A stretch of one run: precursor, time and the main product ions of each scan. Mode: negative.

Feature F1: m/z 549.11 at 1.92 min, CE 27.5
data = [(190.08,3057),(191.95,1219),(196.06,2212),(238.10,471),(284.15,429),(309.14,474),(310.22,2174),(340.08,224),(343.23,1288),(352.03,4993),(353.24,908),(354.18,4482),(358.08,6929),(387.18,10000),(446.19,282),(490.23,425),(505.11,256)]

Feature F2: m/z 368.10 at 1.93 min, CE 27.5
data = [(147.06,1188),(154.05,228),(164.09,10000),(165.08,600),(247.11,289),(259.02,2817),(287.07,3748),(288.11,650),(307.23,240),(323.08,613),(324.10,864),(331.11,415),(333.98,244),(350.12,817),(351.13,1097)]

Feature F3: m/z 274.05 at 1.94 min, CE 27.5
data = [(192.06,599),(194.10,10000),(195.12,475)]

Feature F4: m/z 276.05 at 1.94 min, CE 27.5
data = [(192.02,616),(193.01,857),(193.99,4512),(195.03,10000),(196.06,810)]

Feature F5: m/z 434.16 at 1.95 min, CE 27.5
data = [(192.07,3372),(193.15,373),(241.02,10000),(241.97,675),(354.09,6597),(355.22,1217)]

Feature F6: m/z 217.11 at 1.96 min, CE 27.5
data = [(79.87,659),(80.94,1588),(96.94,329),(136.96,10000),(137.97,908),(199.09,246),(217.00,729)]

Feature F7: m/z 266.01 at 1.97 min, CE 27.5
data = [(133.88,10000)]

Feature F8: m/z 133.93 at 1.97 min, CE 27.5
data = [(100.96,75),(133.92,10000)]

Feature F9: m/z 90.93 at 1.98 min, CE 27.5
data = [(58.97,606),(70.94,758),(89.01,302),(90.96,10000)]

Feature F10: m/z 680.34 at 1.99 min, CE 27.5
data = [(194.01,770),(221.01,1327),(280.69,396),(287.04,309),(340.73,435),(383.16,3013),(384.09,288),(407.16,1864),(408.29,595),(425.18,473),(485.09,10000),(486.15,1190),(561.50,400),(570.33,364),(657.48,282),(662.33,856),(663.03,6362),(672.02,4009)]

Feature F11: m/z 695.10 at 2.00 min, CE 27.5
data = [(561.00,660),(574.05,363),(583.11,3792),(583.87,1179),(663.58,2205),(664.52,704),(670.64,960),(671.53,309),(676.30,1226),(677.15,1339),(685.36,10000),(685.99,4058)]

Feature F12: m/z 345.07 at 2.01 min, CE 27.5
data = [(263.07,1821),(265.05,10000),(266.07,1267)]

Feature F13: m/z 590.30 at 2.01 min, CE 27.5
data = [(331.09,287),(572.23,10000),(573.45,328)]

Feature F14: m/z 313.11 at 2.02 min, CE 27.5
data = [(233.04,10000),(234.10,1287),(267.99,329)]

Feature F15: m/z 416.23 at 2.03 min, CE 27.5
data = [(147.93,218),(161.97,203),(179.00,1055),(191.88,304),(205.97,701),(223.04,1996),(235.01,975),(292.07,10000),(293.10,724),(336.07,6196),(337.11,361),(354.06,994),(355.09,459),(372.02,1813),(381.19,643),(398.07,2729),(399.02,5229),(400.21,258)]

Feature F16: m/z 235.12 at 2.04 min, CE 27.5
data = [(73.96,1182),(159.97,10000),(160.98,643),(191.04,6016),(192.09,492)]

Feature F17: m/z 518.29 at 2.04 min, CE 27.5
data = [(194.03,10000),(195.11,334)]

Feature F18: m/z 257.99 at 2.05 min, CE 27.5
data = [(80.86,773),(178.01,10000),(179.03,964)]

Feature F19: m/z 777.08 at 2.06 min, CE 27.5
data = [(258.10,10000),(518.20,776),(540.18,240)]

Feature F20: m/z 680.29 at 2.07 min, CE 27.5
data = [(194.07,1978),(221.10,1765),(280.93,216),(338.13,1552),(340.97,254),(383.17,1221),(384.15,315),(407.15,3796),(408.09,500),(409.01,583),(485.14,10000),(486.16,1317)]

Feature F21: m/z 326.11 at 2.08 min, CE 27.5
data = [(160.98,281),(164.10,1711),(236.02,10000),(266.09,660),(278.05,5127),(307.93,418)]

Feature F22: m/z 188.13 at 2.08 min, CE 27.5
data = [(144.00,10000)]

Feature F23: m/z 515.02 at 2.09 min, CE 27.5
data = [(164.05,588),(188.00,10000),(236.11,1241),(278.10,416),(325.99,7085)]

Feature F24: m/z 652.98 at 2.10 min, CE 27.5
data = [(236.01,2262),(278.15,943),(326.06,10000)]

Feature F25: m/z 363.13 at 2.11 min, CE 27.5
data = [(205.13,371),(206.96,281),(222.11,1065),(237.02,10000),(238.10,1438),(268.13,311),(280.87,537),(283.12,1356),(348.00,220)]

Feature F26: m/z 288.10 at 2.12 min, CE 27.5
data = [(187.01,1118),(244.08,10000),(245.20,275)]

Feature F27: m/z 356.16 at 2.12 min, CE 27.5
data = [(194.01,10000)]

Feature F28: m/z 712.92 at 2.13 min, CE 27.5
data = [(356.18,10000)]

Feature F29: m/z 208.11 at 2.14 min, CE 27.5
data = [(119.08,457),(120.07,1953),(121.10,1019),(144.99,376),(146.03,845),(163.23,714),(164.15,10000),(189.01,362),(189.96,646),(191.19,206)]

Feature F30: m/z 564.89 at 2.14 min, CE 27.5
data = [(194.17,748),(356.09,10000)]

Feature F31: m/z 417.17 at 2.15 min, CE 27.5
data = [(207.08,1320),(208.05,10000),(292.10,411)]

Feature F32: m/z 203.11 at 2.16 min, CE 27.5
data = [(115.98,2756),(142.04,1097),(158.27,668),(159.07,10000),(160.06,297),(173.04,290),(185.93,1512)]

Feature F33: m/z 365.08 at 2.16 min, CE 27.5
data = [(203.10,2102),(245.17,249),(275.02,10000),(287.08,276),(305.12,797),(317.08,2908),(347.04,529)]

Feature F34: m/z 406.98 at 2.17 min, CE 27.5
data = [(203.19,10000)]

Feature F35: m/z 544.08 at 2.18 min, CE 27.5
data = [(203.00,10000)]

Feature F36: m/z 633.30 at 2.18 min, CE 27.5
data = [(429.19,10000),(430.24,3181)]

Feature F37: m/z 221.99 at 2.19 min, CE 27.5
data = [(177.97,10000)]

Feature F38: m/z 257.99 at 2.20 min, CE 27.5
data = [(178.09,10000),(179.12,1244),(194.05,395)]

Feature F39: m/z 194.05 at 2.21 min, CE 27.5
data = [(122.01,583),(122.92,10000),(123.94,686),(135.05,2656),(193.98,5928)]

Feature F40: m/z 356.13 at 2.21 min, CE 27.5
data = [(194.04,10000)]

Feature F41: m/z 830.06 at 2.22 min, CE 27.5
data = [(472.98,725),(651.07,471),(790.18,1201),(797.34,311),(798.87,2520),(799.59,2430),(803.15,259),(806.21,397),(808.25,919),(812.12,10000),(813.00,1371),(820.96,1399)]

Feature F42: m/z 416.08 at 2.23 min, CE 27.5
data = [(223.05,255),(372.27,228),(373.35,425),(398.25,665),(399.14,10000)]

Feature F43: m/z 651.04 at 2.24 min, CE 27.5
data = [(501.19,256),(568.07,632),(568.83,222),(580.84,209),(581.62,337),(589.75,2271),(590.38,1238),(590.99,569),(620.06,1965),(620.97,229),(632.83,1761),(633.58,2107),(642.02,10000),(642.95,246)]

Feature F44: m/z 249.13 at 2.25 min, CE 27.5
data = [(73.99,293),(113.09,378),(130.97,10000),(174.02,840),(205.10,303)]

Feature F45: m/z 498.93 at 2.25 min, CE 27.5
data = [(249.09,10000)]

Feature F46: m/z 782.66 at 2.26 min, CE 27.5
data = [(692.55,5356),(693.47,754),(701.04,704),(701.69,3379),(702.57,908),(704.47,1732),(705.11,715),(713.60,10000),(714.50,1786),(722.58,5874),(723.53,1694),(728.43,1642),(729.13,1600),(737.50,1414),(738.24,676),(760.69,503),(764.53,862),(765.36,837)]

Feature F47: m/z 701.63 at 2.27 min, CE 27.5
data = [(567.93,607),(568.57,681),(581.12,442),(590.11,7344),(591.02,698),(661.73,229),(670.69,3489),(671.48,486),(677.55,1367),(678.48,260),(683.38,1730),(684.05,1670),(692.54,10000),(693.45,313)]

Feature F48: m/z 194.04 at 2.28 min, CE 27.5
data = [(122.87,10000),(124.04,206),(135.09,2021),(152.18,202),(194.00,8076)]

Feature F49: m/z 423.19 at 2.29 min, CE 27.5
data = [(217.05,10000),(218.13,1049),(261.10,841),(379.07,3623),(380.25,470)]

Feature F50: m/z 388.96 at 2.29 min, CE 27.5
data = [(194.03,10000)]

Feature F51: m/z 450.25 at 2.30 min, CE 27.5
data = [(244.07,298),(288.21,1281),(289.31,313),(316.23,360),(330.11,464),(360.22,10000),(361.14,2185),(372.17,334),(390.24,1384),(406.25,202),(414.24,432),(432.23,1141),(433.34,359)]

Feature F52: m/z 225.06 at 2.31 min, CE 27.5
data = [(80.89,2041),(82.99,10000),(125.01,864),(129.91,254),(143.09,2246),(181.08,833),(191.99,367),(207.04,6216),(208.40,668),(209.06,4231),(210.08,436)]

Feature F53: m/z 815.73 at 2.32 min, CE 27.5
data = [(426.23,491),(446.37,507),(583.02,307),(685.60,493),(749.95,304),(762.60,395),(775.42,634),(776.21,832),(784.42,5454),(785.08,7632),(786.09,300),(788.74,1552),(791.48,414),(793.29,1692),(794.13,1541),(797.64,10000),(798.50,2515),(806.58,7720)]

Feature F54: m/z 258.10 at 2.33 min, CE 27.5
data = [(73.99,383),(126.13,304),(144.97,397),(169.99,528),(178.01,594),(199.10,10000),(212.13,281),(212.98,258),(214.07,329),(240.13,1619)]

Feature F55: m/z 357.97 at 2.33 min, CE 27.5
data = [(121.95,10000),(195.07,307)]

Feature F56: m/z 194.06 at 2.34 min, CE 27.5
data = [(122.92,10000),(124.03,538),(134.99,2664),(152.06,215),(194.05,5708)]

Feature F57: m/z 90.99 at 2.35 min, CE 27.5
data = [(59.06,464),(70.93,770),(89.01,596),(90.92,10000)]

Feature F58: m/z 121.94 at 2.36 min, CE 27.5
data = [(77.10,63),(78.05,836),(121.92,10000)]

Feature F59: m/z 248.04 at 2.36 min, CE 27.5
data = [(133.89,2483),(203.91,10000)]

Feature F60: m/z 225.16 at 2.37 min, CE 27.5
data = [(80.97,1406),(82.98,10000),(83.92,372),(125.06,900),(143.04,2510),(180.92,487),(192.02,975),(207.17,5430),(208.13,760),(209.14,2432),(210.11,212)]

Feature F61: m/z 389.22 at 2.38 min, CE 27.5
data = [(215.01,221),(233.10,2632),(234.16,409),(245.21,354),(248.09,353),(263.07,1957),(264.23,302),(265.17,685),(277.12,1532),(278.09,275),(289.11,990),(307.11,8389),(308.17,1400),(309.13,10000),(310.18,1349),(344.17,240),(344.99,255),(374.12,415)]

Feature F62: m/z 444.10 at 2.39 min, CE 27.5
data = [(190.01,309),(192.04,2218),(206.93,905),(283.16,545),(383.09,3306),(400.13,10000),(401.20,206),(427.16,5708)]

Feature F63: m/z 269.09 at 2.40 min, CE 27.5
data = [(113.07,320),(131.03,4021),(150.03,309),(176.17,216),(181.10,712),(193.97,983),(207.15,669),(225.10,3328),(241.08,257),(251.01,10000),(252.14,216),(255.01,621)]

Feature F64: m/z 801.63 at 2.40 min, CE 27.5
data = [(443.24,959),(444.27,364),(523.27,360),(541.31,1410),(542.29,335),(570.58,228),(624.36,262),(662.88,222),(689.23,217),(707.67,298),(710.89,249),(770.48,358),(779.69,337),(780.36,227),(783.67,10000),(784.49,1489),(792.38,9829),(793.03,7627)]

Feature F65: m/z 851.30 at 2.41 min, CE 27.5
data = [(272.05,1056),(426.31,552),(499.24,3340),(579.14,723),(741.14,2898),(741.95,656),(749.98,1057),(798.21,521),(801.63,665),(811.16,1128),(819.85,6538),(820.51,5654),(821.20,3230),(829.17,4253),(829.97,745),(833.14,10000),(834.07,2678),(842.06,4875)]

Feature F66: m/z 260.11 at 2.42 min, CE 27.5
data = [(130.92,10000),(132.01,339),(216.05,250)]

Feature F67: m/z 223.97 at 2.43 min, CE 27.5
data = [(192.00,10000)]

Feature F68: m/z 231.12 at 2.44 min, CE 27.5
data = [(73.90,7861),(156.03,10000),(157.06,419),(187.08,525),(188.19,450)]

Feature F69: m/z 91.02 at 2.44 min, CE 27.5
data = [(58.91,650),(70.98,1091),(88.94,403),(91.03,10000)]

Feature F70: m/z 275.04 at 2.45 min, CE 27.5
data = [(109.03,819),(126.95,10000),(128.05,590),(147.10,891),(230.40,289),(231.10,1545)]

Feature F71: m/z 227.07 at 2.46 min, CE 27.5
data = [(73.99,7529),(81.95,822),(82.99,4094),(84.02,3132),(97.88,10000),(115.27,2112),(115.99,6226),(141.95,2209),(143.16,1791),(144.20,1141),(165.10,1154),(181.55,1093),(182.41,881),(183.15,1851),(195.07,1133),(208.18,5146),(209.11,2725),(227.12,1655)]

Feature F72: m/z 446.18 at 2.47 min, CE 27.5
data = [(334.14,862),(364.03,1478),(366.12,10000),(367.16,1890),(401.12,257),(402.10,211),(427.10,212),(428.04,219),(429.02,223)]

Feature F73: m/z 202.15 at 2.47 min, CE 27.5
data = [(113.95,579),(130.09,2328),(140.03,490),(158.02,10000),(159.10,1406),(183.12,465),(184.10,357)]

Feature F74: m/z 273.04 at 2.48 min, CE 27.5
data = [(229.06,10000)]

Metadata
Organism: Rattus norvegicus
Acquired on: Thermo Q Exactive Orbitrap
Method: negative mode, reversed phase C18-PFP
Material: brain tissue
Sample: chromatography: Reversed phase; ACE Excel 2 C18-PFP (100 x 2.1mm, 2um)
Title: Cocaine administration and withdrawal
Accession: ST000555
